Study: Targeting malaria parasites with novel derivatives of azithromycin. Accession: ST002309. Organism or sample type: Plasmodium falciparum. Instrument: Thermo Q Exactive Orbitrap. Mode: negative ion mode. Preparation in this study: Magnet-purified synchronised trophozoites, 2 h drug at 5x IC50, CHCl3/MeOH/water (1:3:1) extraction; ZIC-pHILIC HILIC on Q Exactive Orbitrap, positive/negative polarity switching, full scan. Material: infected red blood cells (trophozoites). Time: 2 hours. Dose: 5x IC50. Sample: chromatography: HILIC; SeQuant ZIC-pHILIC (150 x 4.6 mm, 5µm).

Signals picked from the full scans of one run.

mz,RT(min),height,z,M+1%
100.986,0.64,7.3e5,-,-
100.986,0.82,7.7e5,-,-
100.986,1.42,9.2e5,-,-
100.986,1.49,8.3e5,-,-
100.986,1.67,9.1e5,-,-
100.986,1.84,8.8e5,-,-
100.986,2.17,1.0e6,-,-
100.986,2.22,9.8e5,-,-
100.986,2.42,9.6e5,-,-
100.986,2.49,1.0e6,-,-
100.986,2.64,1.0e6,-,-
162.960,2.74,3.6e5,-,-
100.986,2.77,1.1e6,-,-
100.986,3.02,1.2e6,-,-
484.851,3.24,3.2e5,-,-
824.726,3.27,2.3e5,1,13
400.868,3.29,1.6e6,-,-
440.861,3.29,5.8e5,-,-
294.904,3.30,1.3e6,-,-
347.886,3.32,4.6e5,-,-
612.797,3.32,4.1e5,1,10
367.882,3.32,3.0e5,-,-
506.833,3.34,5.7e5,-,-
793.502,3.52,4.8e5,1,67
769.503,3.53,1.7e6,1,46
1011.764,3.53,6.0e5,1,49
799.547,3.53,5.2e5,1,57
1013.776,3.53,3.2e5,1,63
1009.749,3.53,3.0e5,1,58
747.519,3.55,1.0e7,1,42
775.549,3.55,6.3e6,1,40
745.504,3.55,2.6e6,1,44
795.518,3.55,1.8e6,1,61
797.533,3.55,1.5e6,-,-
823.549,3.55,6.4e5,-,-
767.487,3.55,5.4e5,1,48
985.749,3.55,5.2e5,1,58
86.175,3.55,2.7e5,-,-
733.502,3.55,2.4e5,-,-
773.535,3.56,8.3e6,1,49
771.519,3.56,3.5e6,1,49
743.488,3.56,4.9e5,1,41
821.534,3.56,4.9e5,1,75
85.951,3.56,3.8e5,-,-
858.526,3.56,2.6e5,-,-
393.264,3.58,6.3e5,-,-
418.776,3.58,2.7e5,-,-
836.544,3.60,4.9e6,1,50
808.514,3.60,4.3e6,1,53
834.530,3.60,4.0e6,1,76
838.559,3.60,2.1e6,1,43
864.570,3.60,2.1e6,1,31
832.513,3.60,8.4e5,-,-
806.497,3.60,7.8e5,1,51
798.537,3.60,6.6e5,-,-
465.305,3.60,6.0e5,1,33
699.497,3.60,5.7e5,1,45
859.534,3.60,5.0e5,-,-
824.551,3.60,4.5e5,-,-
719.487,3.60,2.5e5,1,56
810.530,3.61,1.4e7,1,50
786.530,3.61,1.0e7,1,45
393.769,3.61,2.1e6,2,49
404.761,3.61,1.8e6,2,53
782.498,3.61,1.5e6,1,49
885.550,3.61,1.1e6,1,52
90.062,3.61,6.6e5,-,-
417.769,3.61,6.4e5,2,53
416.761,3.61,5.0e5,2,56
883.536,3.61,4.4e5,1,65
780.482,3.61,3.7e5,1,57
90.173,3.61,3.3e5,-,-
857.519,3.61,3.0e5,-,-
647.466,3.61,2.6e5,1,44
788.545,3.63,1.5e7,1,47
861.550,3.63,1.7e6,1,51
673.482,3.63,1.6e6,1,43
392.762,3.63,1.3e6,-,-
87.619,3.63,7.7e5,-,-
701.513,3.63,6.6e5,1,48
87.395,3.63,4.9e5,-,-
391.754,3.63,4.1e5,2,49
671.466,3.63,4.0e5,1,43
723.499,3.63,3.5e5,-,-
697.482,3.63,2.5e5,-,-
760.515,3.64,4.3e6,1,48
863.566,3.64,4.2e6,-,-
784.514,3.64,3.0e6,1,46
833.518,3.64,6.1e5,-,-
887.563,3.64,5.3e5,1,42
403.754,3.64,5.3e5,2,51
911.566,3.64,5.3e5,1,62
379.754,3.64,5.3e5,2,55
87.730,3.64,3.5e5,-,-
339.200,3.64,3.3e5,1,20
802.561,3.64,2.9e5,-,-
840.568,3.64,2.8e5,-,-
860.539,3.64,2.7e5,-,-
758.499,3.66,9.0e5,1,60
311.170,3.67,3.8e5,-,-
663.522,3.67,3.5e5,-,-
265.148,3.69,6.9e5,1,18
298.944,3.69,5.7e5,-,-
637.506,3.69,4.5e5,1,43
325.185,3.69,4.2e5,1,32
239.060,3.69,3.5e5,-,-
165.041,3.70,3.6e5,-,-
763.512,3.70,2.9e5,-,-
313.079,3.70,2.7e5,-,-
665.536,3.72,2.9e5,1,36
329.249,3.72,2.4e5,-,-
511.305,3.73,8.5e5,1,32
303.234,3.73,2.9e5,1,33
281.249,3.75,7.1e6,1,20
279.233,3.75,1.4e6,1,21
738.508,3.76,1.9e6,-,-
750.546,3.76,6.9e5,1,49
648.628,3.76,2.5e5,1,30
639.520,3.76,2.3e5,1,50
764.521,3.78,1.7e6,1,49
483.273,3.78,5.6e5,1,31
536.505,3.78,5.1e5,1,42
253.218,3.78,4.9e5,1,22
509.289,3.78,4.6e5,-,-
722.516,3.78,3.3e5,-,-
277.218,3.78,3.0e5,-,-
766.537,3.80,1.2e6,1,42
869.575,3.80,3.4e5,-,-
736.492,3.81,1.1e6,1,43
744.555,3.81,9.4e5,1,46
269.249,3.81,7.7e5,-,-
743.544,3.81,5.4e5,-,-
646.615,3.81,5.2e5,-,-
870.586,3.81,3.9e5,-,-
848.602,3.83,1.7e6,-,-
844.570,3.83,8.8e5,-,-
715.518,3.83,7.6e5,-,-
842.556,3.83,7.6e5,-,-
740.522,3.84,1.2e6,-,-
241.218,3.84,4.4e5,-,-
792.544,3.86,8.6e5,-,-
868.572,3.86,5.2e5,-,-
647.618,3.86,2.8e5,-,-
820.572,3.87,7.5e6,1,48
714.511,3.87,1.9e6,-,-
794.557,3.87,1.4e6,1,51
742.541,3.87,1.1e6,-,-
843.558,3.87,3.5e5,-,-
220.147,3.87,3.1e5,-,-
239.129,3.87,2.8e5,-,-
213.186,3.87,2.4e5,-,-
293.176,3.89,1.3e7,1,19
716.524,3.89,4.8e6,1,43
818.556,3.89,2.0e6,-,-
846.586,3.89,1.3e6,1,53
199.171,3.89,1.1e6,1,14
236.106,3.89,7.6e5,1,19
849.606,3.89,7.6e5,-,-
311.296,3.89,7.2e5,1,22
845.574,3.89,3.8e5,-,-
91.177,3.89,3.8e5,-,-
283.239,3.89,2.8e5,-,-
221.155,3.90,6.4e5,1,21
741.529,3.90,5.0e5,-,-
283.307,3.90,2.3e5,-,-
284.268,3.92,1.1e7,-,-
688.493,3.92,4.4e5,-,-
793.551,3.92,4.3e5,-,-
255.269,3.92,3.5e5,-,-
211.171,3.93,4.2e5,-,-
197.155,3.95,3.2e5,-,-
376.279,3.95,2.8e5,-,-
255.181,3.95,2.3e5,-,-
283.265,3.96,5.6e7,-,-
285.271,3.96,1.3e6,-,-
357.301,3.98,2.0e6,1,29
255.205,3.98,7.4e5,-,-
403.307,3.98,7.0e5,1,36
712.493,3.98,6.5e5,-,-
375.276,3.99,9.2e5,-,-
401.291,3.99,6.2e5,-,-
816.540,3.99,3.0e5,-,-
297.244,3.99,2.7e5,-,-
255.233,4.01,1.1e8,1,17
329.270,4.01,2.9e6,1,27
171.139,4.01,1.5e6,1,12
819.560,4.01,1.1e6,-,-
283.297,4.01,4.7e5,-,-
761.543,4.01,2.7e5,-,-
873.673,4.02,4.4e5,-,-
185.155,4.02,3.3e5,-,-
227.202,4.04,2.5e6,1,17
599.321,4.04,7.5e5,1,30
373.260,4.04,7.2e5,1,27
255.189,4.04,5.6e5,-,-
255.285,4.04,5.5e5,-,-
255.255,4.04,5.2e5,-,-
255.197,4.04,4.5e5,-,-
265.109,4.04,3.7e5,-,-
283.325,4.04,2.6e5,-,-
